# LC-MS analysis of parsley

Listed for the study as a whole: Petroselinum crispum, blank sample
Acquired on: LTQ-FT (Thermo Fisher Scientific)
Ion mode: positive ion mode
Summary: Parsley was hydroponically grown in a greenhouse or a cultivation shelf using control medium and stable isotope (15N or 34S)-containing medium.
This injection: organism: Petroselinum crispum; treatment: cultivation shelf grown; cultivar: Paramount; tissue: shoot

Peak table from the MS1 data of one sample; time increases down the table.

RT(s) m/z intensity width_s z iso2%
4002 610.568 2.2e4 118 - -
4006 541.136 3.0e4 50 - -
4006 677.026 2.6e4 24 - -
4006 560.322 2.6e4 38 - -
4010 964.825 3.5e4 51 - -
4010 1127.644 2.6e4 38 - -
4014 561.195 2.5e4 155 - -
4020 1006.029 2.7e4 16 - -
4020 1005.782 2.7e4 21 2 -
4026 1017.080 5.0e4 97 - -
4031 1148.898 2.2e4 34 - -
4036 1017.586 1.0e5 105 - -
4036 1034.505 4.6e4 31 - -
4040 634.315 1.1e5 22 - -
4040 1018.085 5.3e4 104 - -
4045 988.503 1.4e5 26 1 -
4045 1017.333 1.0e5 117 2 -
4053 207.101 2.7e4 20 - -
4057 1018.334 2.9e4 121 - -
4062 614.314 5.6e4 43 - -
4062 517.718 4.2e4 257 - -
4062 747.089 2.7e4 154 - -
4062 677.018 2.5e4 49 - -
4062 460.739 2.4e4 44 - -
4066 258.076 7.8e4 26 - -
4066 202.026 6.9e4 26 - -
4066 562.074 3.2e4 134 - -
4066 750.207 3.1e4 53 - -
4066 516.974 3.0e4 91 - -
4066 959.684 2.8e4 98 - -
4074 979.305 4.5e4 45 - -
4076 978.701 4.1e4 77 1 -
4076 975.702 4.0e4 61 - -
4076 519.213 3.3e4 264 - -
4079 968.321 5.2e4 45 - -
4079 962.245 3.5e4 93 - -
4079 673.221 2.2e4 98 - -
4083 968.517 5.1e4 49 - -
4083 967.914 4.0e4 45 - -
4083 326.196 3.2e4 16 - -
